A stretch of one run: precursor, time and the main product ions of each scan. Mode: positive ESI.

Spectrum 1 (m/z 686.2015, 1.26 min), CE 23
[432.087,999]|[430.089,678]|
[431.087,544]|[357.069,479]|
[202.066,343]|[362.027,342]|
[355.071,285]|[356.071,283]|
[172.809,234]|[375.013,222]

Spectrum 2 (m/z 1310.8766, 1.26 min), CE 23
[1003.744,999]|[723.151,967]|
[223.246,840]|[152.839,822]

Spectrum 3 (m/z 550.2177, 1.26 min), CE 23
[61.162,999]|[72.856,909]|
[118.585,903]|[70.147,891]|
[96.217,858]|[145.189,847]

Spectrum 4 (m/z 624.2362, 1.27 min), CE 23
[369.122,999]|[183.936,923]|
[520.800,912]|[97.964,895]|
[194.058,879]|[125.010,841]|
[513.250,839]|[568.594,809]|
[120.035,800]|[334.836,796]

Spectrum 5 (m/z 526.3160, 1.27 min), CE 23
[119.188,999]|[204.639,957]|
[131.135,868]|[109.438,859]|
[360.394,859]|[180.299,817]|
[151.765,808]|[139.641,783]

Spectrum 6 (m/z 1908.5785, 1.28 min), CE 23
[1504.646,999]|[1485.669,941]|
[309.627,936]|[437.168,889]|
[193.262,821]

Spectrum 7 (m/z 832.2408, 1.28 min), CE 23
[355.070,999]|[299.062,260]|
[239.095,192]|[221.085,156]|
[202.066,134]|[429.088,113]|
[281.051,106]|[415.038,104]|
[740.252,74]|[246.963,73]

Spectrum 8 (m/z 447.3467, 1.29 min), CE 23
[331.167,999]|[126.022,946]|
[168.890,919]|[61.068,916]|
[195.808,861]

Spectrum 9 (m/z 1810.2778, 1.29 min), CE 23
[1712.515,999]|[671.536,869]|
[616.563,801]|[225.186,798]|
[438.934,776]|[348.870,735]|
[504.901,733]|[239.649,725]

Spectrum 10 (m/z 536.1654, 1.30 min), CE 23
[299.062,999]|[281.051,910]|
[415.036,559]|[308.213,530]|
[330.758,526]|[503.109,524]|
[141.015,510]|[208.987,468]|
[210.965,468]|[115.126,449]

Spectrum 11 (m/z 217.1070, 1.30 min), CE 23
[217.106,999]|[155.070,243]|
[153.107,198]|[154.151,195]|
[202.894,192]|[141.034,181]

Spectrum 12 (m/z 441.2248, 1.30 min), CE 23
[441.224,999]|[439.179,46]|
[269.867,45]|[343.731,42]|
[349.104,41]

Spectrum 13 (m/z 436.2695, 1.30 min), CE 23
[296.300,999]|[355.410,860]|
[58.948,859]|[415.330,850]|
[154.809,812]

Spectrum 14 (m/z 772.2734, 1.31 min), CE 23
[92.903,999]|[554.695,981]|
[295.104,980]|[121.910,897]|
[80.948,867]|[436.205,849]|
[374.255,842]|[186.997,838]|
[245.799,836]|[107.967,818]

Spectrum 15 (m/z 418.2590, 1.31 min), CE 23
[55.258,999]|[340.447,959]|
[172.352,901]|[183.485,872]|
[200.505,819]|[83.698,819]|
[85.435,809]|[91.198,808]|
[79.266,807]|[189.420,793]

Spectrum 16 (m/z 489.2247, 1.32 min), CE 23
[489.225,999]|[162.102,67]|
[208.980,65]|[75.883,63]|
[143.127,62]

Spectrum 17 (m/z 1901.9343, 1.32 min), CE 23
[189.989,999]|[1142.785,996]|
[1527.396,960]|[925.271,914]|
[526.542,891]|[444.558,883]|
[1101.256,876]|[236.187,872]|
[364.876,866]|[441.173,864]

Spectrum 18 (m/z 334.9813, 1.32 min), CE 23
[205.024,999]|[88.978,996]|
[289.362,983]|[79.869,757]|
[66.009,733]

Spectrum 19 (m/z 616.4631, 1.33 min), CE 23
[501.326,999]|[95.448,871]|
[71.391,831]|[123.811,774]|
[115.545,768]

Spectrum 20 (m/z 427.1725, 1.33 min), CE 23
[427.172,999]|[407.332,173]|
[251.971,172]|[97.078,168]|
[127.094,167]|[77.991,166]|
[53.048,164]|[61.039,156]|
[64.902,152]|[56.938,146]

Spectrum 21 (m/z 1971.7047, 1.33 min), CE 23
[154.577,999]|[240.937,997]|
[929.109,976]|[249.992,950]|
[446.166,935]|[223.223,930]|
[227.798,915]|[168.699,866]

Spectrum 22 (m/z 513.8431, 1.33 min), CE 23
[202.066,999]|[466.320,497]|
[112.103,490]|[154.844,461]|
[390.212,447]|[143.089,435]

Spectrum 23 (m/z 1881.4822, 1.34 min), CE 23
[193.572,999]|[509.011,982]|
[1367.583,931]|[430.133,924]|
[300.746,921]|[235.639,898]|
[491.100,867]|[378.816,846]|
[251.991,832]|[945.614,823]

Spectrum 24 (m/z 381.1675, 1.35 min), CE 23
[381.167,999]|[165.164,76]|
[113.874,73]|[286.013,64]|
[63.991,62]

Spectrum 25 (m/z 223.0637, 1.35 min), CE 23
[223.064,999]|[202.066,288]|
[75.022,207]|[78.946,169]|
[51.966,157]|[151.810,153]

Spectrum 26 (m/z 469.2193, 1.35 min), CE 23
[469.220,999]|[81.979,316]|
[392.265,310]|[142.911,287]|
[105.116,260]

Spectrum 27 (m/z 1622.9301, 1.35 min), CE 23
[202.089,999]|[216.621,589]|
[171.415,582]|[442.373,566]|
[631.154,565]|[1248.276,549]|
[577.008,529]|[520.603,483]|
[166.480,481]|[313.141,450]

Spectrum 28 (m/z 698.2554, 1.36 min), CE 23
[369.122,999]|[295.103,718]|
[221.085,585]|[239.096,471]|
[357.002,351]|[463.022,340]|
[561.927,310]|[238.786,308]|
[487.266,306]|[112.975,288]

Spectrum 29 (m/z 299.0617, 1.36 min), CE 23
[202.089,999]|[299.062,866]|
[169.970,555]|[161.806,542]|
[228.016,532]

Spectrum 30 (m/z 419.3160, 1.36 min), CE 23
[299.156,999]|[114.762,980]|
[127.679,883]|[96.753,859]|
[71.793,849]|[61.125,847]|
[56.108,831]|[148.276,808]|
[326.839,770]|[71.373,706]

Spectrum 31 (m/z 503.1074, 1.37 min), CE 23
[299.061,999]|[415.037,864]|
[359.028,392]|[149.045,357]|
[68.993,309]|[373.840,274]|
[360.917,269]|[281.052,261]

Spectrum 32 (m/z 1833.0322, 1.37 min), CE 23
[202.089,999]|[399.814,825]|
[676.951,771]|[268.940,770]|
[236.406,764]|[168.538,762]|
[254.052,708]|[268.414,708]|
[536.999,703]|[429.233,676]

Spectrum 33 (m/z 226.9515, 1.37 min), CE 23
[90.977,999]|[51.928,898]|
[65.024,859]

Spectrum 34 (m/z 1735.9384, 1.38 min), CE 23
[210.919,999]|[1587.543,982]|
[1343.774,969]|[382.199,881]|
[564.992,865]|[235.917,859]|
[1001.246,845]|[245.287,841]|
[152.102,827]|[515.015,812]

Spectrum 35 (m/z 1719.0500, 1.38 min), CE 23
[479.896,999]|[179.916,862]|
[154.213,847]|[266.744,842]|
[166.902,805]|[346.066,787]|
[376.587,778]|[268.710,774]

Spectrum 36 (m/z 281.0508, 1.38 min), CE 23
[281.052,999]|[50.008,551]|
[64.042,450]|[262.937,441]|
[99.946,434]|[216.986,414]|
[274.954,413]|[85.996,390]|
[272.189,382]

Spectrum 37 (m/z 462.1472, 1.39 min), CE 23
[202.066,999]|[77.111,535]|
[118.107,530]|[208.897,516]|
[121.846,511]|[456.164,501]|
[187.088,488]

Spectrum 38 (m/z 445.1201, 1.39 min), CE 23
[312.983,999]|[250.309,804]|
[371.170,772]|[254.797,758]|
[83.036,738]

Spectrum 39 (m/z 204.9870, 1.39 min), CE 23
[204.987,999]|[88.978,307]

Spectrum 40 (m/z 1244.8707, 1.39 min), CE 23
[202.089,999]|[1168.906,715]|
[511.800,703]|[594.634,668]|
[691.302,606]|[340.804,602]

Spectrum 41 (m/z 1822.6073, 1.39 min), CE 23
[908.997,999]|[1103.976,894]|
[575.473,885]|[392.661,880]|
[160.768,867]|[1758.844,863]|
[296.323,835]|[413.189,817]|
[445.550,803]

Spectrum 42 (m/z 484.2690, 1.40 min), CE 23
[484.274,999]|[429.961,430]|
[203.145,427]|[188.989,394]|
[386.422,381]|[331.797,378]|
[150.983,362]|[100.923,351]

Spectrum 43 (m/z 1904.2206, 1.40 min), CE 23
[202.089,999]|[1069.668,870]|
[1602.385,799]|[240.425,694]|
[733.004,693]|[159.156,691]|
[263.678,677]|[220.450,676]|
[421.626,675]|[257.837,587]

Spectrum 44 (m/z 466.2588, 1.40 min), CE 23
[148.164,999]|[337.892,950]|
[214.830,934]|[169.072,927]|
[122.917,912]|[186.910,843]|
[124.072,818]|[86.029,774]

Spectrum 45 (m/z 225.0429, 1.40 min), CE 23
[225.044,999]|[142.975,280]|
[94.877,268]|[223.206,262]|
[64.007,249]

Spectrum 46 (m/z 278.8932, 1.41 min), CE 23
[80.948,999]|[215.167,324]|
[150.120,296]|[182.196,260]|
[111.076,249]

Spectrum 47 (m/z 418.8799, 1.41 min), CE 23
[340.065,999]|[240.084,981]|
[81.869,968]|[179.995,935]|
[339.671,928]|[178.971,922]|
[230.100,904]|[171.872,875]

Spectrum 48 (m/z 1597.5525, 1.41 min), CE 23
[202.089,999]|[962.299,716]|
[449.883,675]|[679.853,673]|
[851.190,655]|[444.880,601]|
[510.996,574]|[545.142,574]|
[187.817,518]|[325.192,503]

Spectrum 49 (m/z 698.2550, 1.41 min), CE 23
[202.066,999]|[75.026,547]|
[679.879,539]|[340.698,489]|
[406.430,472]|[207.164,445]|
[198.781,431]

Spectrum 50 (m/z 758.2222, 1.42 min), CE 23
[299.062,999]|[429.089,568]|
[415.037,495]|[503.107,489]|
[355.070,418]|[359.029,382]|
[281.050,332]|[239.095,219]|
[167.055,115]|[149.045,114]

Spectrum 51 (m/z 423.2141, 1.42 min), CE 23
[423.214,999]|[80.948,117]|
[54.018,78]|[50.983,75]

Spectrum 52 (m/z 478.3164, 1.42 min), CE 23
[173.170,999]|[433.071,982]|
[205.306,943]|[226.988,931]|
[169.510,905]

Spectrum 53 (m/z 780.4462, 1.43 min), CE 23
[430.697,999]|[488.656,683]|
[546.614,649]|[548.611,562]|
[432.693,506]|[490.652,463]|
[606.569,393]|[428.700,374]|
[372.738,333]|[254.824,246]

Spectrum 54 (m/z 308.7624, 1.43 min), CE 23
[80.948,999]|[82.945,334]|
[64.901,239]|[221.926,237]|
[60.028,228]|[295.247,225]|
[166.129,217]|[182.183,212]

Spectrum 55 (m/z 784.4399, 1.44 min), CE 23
[432.693,999]|[550.608,776]|
[434.690,628]|[490.652,575]|
[548.611,483]|[430.696,442]|
[256.820,321]|[374.735,279]|
[552.604,267]|[608.565,263]

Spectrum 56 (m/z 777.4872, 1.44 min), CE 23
[430.696,999]|[428.700,966]|
[370.742,899]|[546.615,678]|
[488.655,608]|[604.572,582]|
[486.659,480]|[588.060,410]|
[107.126,374]|[513.237,355]

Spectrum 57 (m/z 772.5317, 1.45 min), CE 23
[202.089,999]|[540.599,627]|
[689.704,559]|[544.640,515]|
[293.046,509]|[239.094,502]|
[310.743,488]|[499.959,479]|
[560.061,458]

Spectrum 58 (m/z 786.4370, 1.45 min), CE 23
[434.690,999]|[432.694,744]|
[552.605,566]|[550.607,541]|
[436.688,408]|[610.563,397]|
[490.653,385]|[258.818,316]|
[374.735,298]|[376.733,241]

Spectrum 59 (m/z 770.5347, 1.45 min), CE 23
[202.089,999]|[757.919,604]|
[80.948,582]|[703.254,577]|
[101.136,563]|[523.431,547]|
[95.127,515]|[196.847,513]

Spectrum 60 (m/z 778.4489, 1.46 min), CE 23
[430.696,999]|[546.613,834]|
[488.655,766]|[428.699,739]|
[486.659,512]|[604.572,380]|
[544.617,364]|[370.740,314]|
[254.824,302]|[372.737,253]

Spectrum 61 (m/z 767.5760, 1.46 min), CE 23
[757.019,999]|[312.729,870]|
[524.654,859]|[121.062,852]|
[574.872,851]|[191.779,836]|
[221.945,822]|[118.060,766]|
[175.080,714]

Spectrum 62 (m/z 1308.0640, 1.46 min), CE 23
[782.441,999]|[780.445,595]|
[784.439,572]|[778.447,146]|
[958.313,142]|[786.436,138]|
[956.317,111]|[1016.271,51]|
[960.313,46]|[666.526,42]

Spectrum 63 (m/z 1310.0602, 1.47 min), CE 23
[784.439,999]|[782.442,892]|
[786.436,442]|[780.445,373]|
[960.313,152]|[958.312,152]|
[788.433,77]|[778.449,70]|
[1018.270,53]|[956.314,50]

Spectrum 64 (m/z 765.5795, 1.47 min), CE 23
[382.953,999]|[736.962,980]|
[291.738,936]|[150.958,900]|
[301.217,870]|[99.028,859]|
[93.075,849]|[202.260,839]|
[388.478,806]|[737.637,804]

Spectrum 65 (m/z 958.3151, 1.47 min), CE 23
[666.525,999]|[548.610,941]|
[664.527,709]|[550.608,658]|
[608.565,540]|[606.570,433]|
[782.444,389]|[430.695,381]|
[668.521,377]|[432.694,360]

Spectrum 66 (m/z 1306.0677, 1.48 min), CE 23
[780.445,999]|[782.442,933]|
[778.447,387]|[784.438,301]|
[956.320,173]|[958.318,120]|
[954.318,105]|[664.530,67]|
[786.435,55]|[776.449,45]

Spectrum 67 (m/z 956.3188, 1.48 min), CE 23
[664.527,999]|[548.610,763]|
[546.613,633]|[666.524,632]|
[606.569,631]|[782.442,468]|
[604.572,400]|[662.533,377]|
[488.655,371]|[430.696,334]

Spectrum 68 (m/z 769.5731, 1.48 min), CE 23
[429.137,999]|[470.899,952]|
[130.996,939]|[428.861,876]|
[487.274,873]|[195.165,856]|
[117.931,842]

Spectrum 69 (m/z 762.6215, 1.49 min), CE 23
[689.274,999]|[327.104,957]|
[301.059,946]|[589.415,905]|
[352.287,876]|[389.768,846]|
[513.154,818]|[425.888,804]|
[471.048,797]

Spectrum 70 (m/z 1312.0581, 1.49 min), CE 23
[784.439,999]|[786.436,818]|
[782.442,734]|[788.433,244]|
[780.444,195]|[962.309,176]|
[960.312,173]|[668.523,67]|
[958.319,56]|[778.449,53]

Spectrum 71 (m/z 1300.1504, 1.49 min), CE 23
[778.447,999]|[784.438,854]|
[782.440,755]|[780.444,481]|
[786.433,411]|[776.453,407]|
[960.314,238]|[958.316,180]|
[788.436,122]|[952.327,119]

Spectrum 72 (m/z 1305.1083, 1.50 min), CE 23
[782.442,999]|[780.444,886]|
[784.440,672]|[786.438,235]|
[778.443,212]|[958.314,199]|
[956.322,103]|[960.310,99]|
[954.322,86]|[788.430,61]

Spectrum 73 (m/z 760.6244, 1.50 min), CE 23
[299.061,999]|[300.062,500]|
[505.106,458]|[301.060,421]|
[355.071,392]|[431.087,360]|
[504.108,351]|[281.051,280]|
[503.108,261]|[429.089,258]

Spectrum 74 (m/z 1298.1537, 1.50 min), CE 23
[782.442,999]|[780.445,757]|
[784.439,590]|[958.317,324]|
[956.318,314]|[778.449,264]|
[786.438,243]|[776.452,194]|
[1016.277,123]|[954.321,106]

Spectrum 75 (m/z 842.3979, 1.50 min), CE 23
[784.438,999]|[548.610,876]|
[256.821,852]|[782.445,823]|
[550.609,754]|[430.698,708]|
[780.445,657]|[786.436,539]|
[432.694,529]|[490.652,480]

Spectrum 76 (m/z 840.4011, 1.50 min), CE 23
[548.611,999]|[780.447,941]|
[782.441,921]|[430.697,822]|
[784.440,747]|[256.821,566]|
[432.694,566]|[550.607,540]|
[490.654,536]|[202.066,504]

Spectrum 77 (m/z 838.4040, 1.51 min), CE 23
[546.614,999]|[606.572,759]|
[254.824,744]|[548.608,735]|
[780.447,725]|[488.657,599]|
[778.451,596]|[430.697,471]|
[490.653,443]|[372.739,410]

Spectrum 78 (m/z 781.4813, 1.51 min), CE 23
[432.692,999]|[430.695,955]|
[490.652,761]|[548.610,698]|
[550.607,538]|[488.655,477]|
[546.615,420]|[606.573,362]|
[372.738,350]|[256.822,325]

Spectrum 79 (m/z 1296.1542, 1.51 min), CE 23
[782.441,999]|[780.443,932]|
[784.437,552]|[778.449,502]|
[956.325,376]|[786.435,235]|
[962.309,172]|[964.306,153]|
[958.317,136]|[788.433,118]

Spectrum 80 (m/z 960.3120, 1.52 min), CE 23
[666.526,999]|[550.608,874]|
[668.521,756]|[548.611,680]|
[432.693,545]|[608.567,461]|
[552.605,439]|[784.438,418]|
[610.562,407]|[490.652,260]

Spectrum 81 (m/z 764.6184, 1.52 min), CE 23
[405.057,999]|[162.896,930]|
[125.975,911]|[415.383,799]|
[229.260,795]|[489.490,784]|
[292.768,778]|[255.970,772]|
[758.832,768]|[490.100,748]

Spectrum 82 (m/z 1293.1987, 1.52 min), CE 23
[782.440,999]|[780.445,688]|
[784.437,613]|[778.450,230]|
[1014.279,155]|[786.438,155]|
[1016.274,130]|[788.427,126]|
[956.324,125]|[958.316,103]

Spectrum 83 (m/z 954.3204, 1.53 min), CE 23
[664.529,999]|[546.613,969]|
[662.531,904]|[604.573,596]|
[548.609,579]|[780.447,528]|
[488.655,472]|[430.697,447]|
[606.569,364]|[722.486,299]

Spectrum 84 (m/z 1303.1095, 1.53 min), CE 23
[782.442,999]|[780.445,976]|
[784.439,505]|[778.447,391]|
[956.318,254]|[786.437,170]|
[958.317,164]|[954.323,102]|
[202.089,75]|[788.433,75]

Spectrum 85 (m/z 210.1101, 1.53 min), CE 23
[210.110,999]|[136.083,6]

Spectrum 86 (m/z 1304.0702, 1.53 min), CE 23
[780.445,999]|[778.447,675]|
[782.441,457]|[954.320,152]|
[776.451,137]|[956.312,122]|
[786.435,100]|[784.439,98]|
[788.436,65]|[1012.286,39]

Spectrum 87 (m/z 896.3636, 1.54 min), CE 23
[430.697,999]|[548.611,866]|
[546.614,818]|[488.654,580]|
[428.701,399]|[604.573,387]|
[544.618,385]|[662.528,286]|
[664.529,278]|[460.238,248]

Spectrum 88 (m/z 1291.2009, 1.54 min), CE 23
[780.443,999]|[782.441,675]|
[778.449,372]|[784.439,300]|
[786.438,237]|[956.322,230]|
[958.319,212]|[1280.585,127]|
[1016.282,121]|[826.733,109]

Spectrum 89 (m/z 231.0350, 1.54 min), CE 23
[231.036,999]|[217.020,935]|
[203.086,313]|[201.025,166]|
[213.026,83]|[203.004,79]|
[199.010,70]|[50.986,63]|
[210.166,61]|[174.054,59]

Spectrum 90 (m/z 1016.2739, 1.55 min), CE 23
[666.524,999]|[664.527,856]|
[548.608,730]|[784.440,553]|
[550.608,524]|[782.443,510]|
[430.697,363]|[606.568,357]|
[780.448,353]|[546.614,346]

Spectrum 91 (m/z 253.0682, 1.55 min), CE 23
[253.068,999]|[122.871,47]|
[125.916,45]|[212.855,44]

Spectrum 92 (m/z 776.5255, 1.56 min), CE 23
[428.699,999]|[544.617,750]|
[486.658,615]|[370.742,301]|
[254.824,248]|[602.575,236]|
[312.783,216]|[196.866,136]|
[546.613,106]|[703.050,96]

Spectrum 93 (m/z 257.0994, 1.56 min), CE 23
[257.099,999]|[80.948,90]|
[243.015,84]|[82.945,40]|
[229.001,16]|[214.985,16]|
[140.903,13]|[198.862,12]|
[198.995,11]|[56.966,10]

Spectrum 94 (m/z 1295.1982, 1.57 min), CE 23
[782.442,999]|[784.438,875]|
[780.446,600]|[786.438,345]|
[778.448,247]|[958.314,188]|
[956.318,183]|[776.454,182]|
[1016.276,149]|[960.313,142]

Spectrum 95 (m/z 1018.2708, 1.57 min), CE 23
[550.608,999]|[666.523,871]|
[548.611,752]|[784.439,612]|
[668.524,540]|[664.529,523]|
[608.565,427]|[782.444,406]|
[726.484,353]|[432.693,348]

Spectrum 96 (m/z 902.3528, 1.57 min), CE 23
[550.609,999]|[434.690,819]|
[552.607,656]|[432.694,582]|
[784.441,532]|[490.654,450]|
[666.528,445]|[608.567,437]|
[782.441,402]|[256.822,378]

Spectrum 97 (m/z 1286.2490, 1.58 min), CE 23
[780.446,999]|[782.439,876]|
[956.320,693]|[954.320,505]|
[778.447,472]|[784.441,469]|
[958.319,312]|[786.441,242]|
[558.021,206]|[809.154,187]

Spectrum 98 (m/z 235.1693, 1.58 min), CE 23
[235.169,999]|[179.106,19]|
[134.849,9]|[84.996,8]|
[185.008,8]|[221.108,8]

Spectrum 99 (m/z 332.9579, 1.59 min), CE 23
[332.958,999]|[318.942,66]|
[291.002,41]|[276.986,38]|
[59.090,17]|[259.132,15]|
[297.252,15]|[185.074,13]|
[318.127,13]

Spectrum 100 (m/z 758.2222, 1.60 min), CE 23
[299.062,999]|[503.107,634]|
[429.088,625]|[355.070,479]|
[415.037,430]|[359.028,344]|
[281.051,316]|[239.095,204]|
[221.085,141]|[341.018,107]

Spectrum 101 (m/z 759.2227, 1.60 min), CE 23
[299.062,999]|[430.089,593]|
[504.108,452]|[300.062,443]|
[355.071,382]|[429.089,363]|
[416.038,358]|[356.072,348]|
[503.107,341]|[282.052,333]

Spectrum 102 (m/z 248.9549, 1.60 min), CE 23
[248.955,999]|[202.066,21]|
[117.889,16]|[209.255,16]

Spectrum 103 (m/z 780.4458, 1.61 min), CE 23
[430.696,999]|[488.655,748]|
[548.610,595]|[546.613,576]|
[432.693,566]|[490.652,496]|
[428.700,375]|[606.569,307]|
[372.737,301]|[256.821,210]

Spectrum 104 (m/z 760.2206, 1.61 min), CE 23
[299.061,999]|[505.106,777]|
[431.087,522]|[417.037,477]|
[281.051,468]|[429.089,458]|
[300.064,447]|[301.060,437]|
[355.071,424]|[356.072,366]

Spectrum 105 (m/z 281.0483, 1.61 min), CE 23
[281.049,999]|[202.066,240]|
[139.130,138]|[72.093,132]|
[87.098,130]|[116.153,119]|
[152.015,116]

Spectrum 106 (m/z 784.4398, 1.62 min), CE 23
[432.693,999]|[434.690,781]|
[550.607,715]|[490.652,607]|
[430.696,585]|[548.610,582]|
[608.566,383]|[256.820,330]|
[374.735,309]|[552.604,268]

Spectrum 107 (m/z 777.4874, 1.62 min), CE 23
[546.615,999]|[430.696,949]|
[488.659,800]|[544.617,495]|
[372.740,479]|[254.824,399]|
[128.848,367]|[529.245,364]|
[627.830,340]|[428.699,339]

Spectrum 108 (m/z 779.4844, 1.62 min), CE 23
[430.696,999]|[488.655,797]|
[548.610,731]|[432.695,597]|
[490.651,471]|[428.700,420]|
[546.617,404]|[606.570,394]|
[256.821,390]|[372.739,261]

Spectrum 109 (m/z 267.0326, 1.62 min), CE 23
[82.945,999]|[104.104,918]|
[108.006,869]|[186.090,850]|
[107.147,749]

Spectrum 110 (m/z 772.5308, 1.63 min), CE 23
[80.948,999]|[239.095,739]|
[444.358,706]|[222.188,678]|
[730.879,654]|[235.017,643]|
[496.483,635]|[229.281,625]|
[369.121,615]

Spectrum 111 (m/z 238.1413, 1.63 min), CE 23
[238.141,999]|[114.105,9]|
[217.015,9]|[60.906,9]|
[145.863,9]|[111.071,8]

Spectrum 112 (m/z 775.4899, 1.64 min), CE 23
[428.700,999]|[95.019,702]|
[496.226,678]|[740.146,633]|
[260.175,615]|[676.698,601]|
[85.936,590]|[318.868,582]|
[416.268,566]|[96.967,541]

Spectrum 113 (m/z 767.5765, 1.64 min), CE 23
[636.423,999]|[451.956,997]|
[176.065,872]|[90.119,744]

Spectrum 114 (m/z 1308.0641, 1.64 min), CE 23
[782.442,999]|[780.446,629]|
[784.438,610]|[958.313,184]|
[778.448,151]|[956.317,142]|
[786.436,122]|[960.309,58]|
[1016.274,53]|[666.524,42]

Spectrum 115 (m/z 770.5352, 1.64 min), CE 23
[202.089,999]|[550.139,551]|
[111.027,546]|[241.821,546]|
[362.031,531]|[175.016,516]|
[89.871,515]|[310.734,514]|
[120.969,500]|[336.235,482]

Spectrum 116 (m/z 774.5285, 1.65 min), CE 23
[503.843,999]|[610.918,848]|
[643.556,811]|[295.337,788]|
[197.174,721]|[102.029,710]

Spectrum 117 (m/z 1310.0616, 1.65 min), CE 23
[784.439,999]|[782.442,971]|
[786.437,513]|[780.445,353]|
[958.310,170]|[960.309,141]|
[788.435,95]|[778.449,71]|
[962.312,57]|[666.525,56]

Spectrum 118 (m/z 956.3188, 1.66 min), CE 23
[548.611,999]|[664.528,965]|
[546.613,686]|[606.569,537]|
[666.524,487]|[430.696,414]|
[662.533,397]|[490.654,361]|
[488.656,306]|[608.566,260]

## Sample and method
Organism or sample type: Homo sapiens
MS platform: Thermo Orbitrap Exploris 240
This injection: treatment: mock infection; strain: HFF-hTERT fibroblasts; material: cultured fibroblast cells; time: 72 hours post infection; sample source: Primary human fibroblast cells (HFF); infection status: Uninfected
Project: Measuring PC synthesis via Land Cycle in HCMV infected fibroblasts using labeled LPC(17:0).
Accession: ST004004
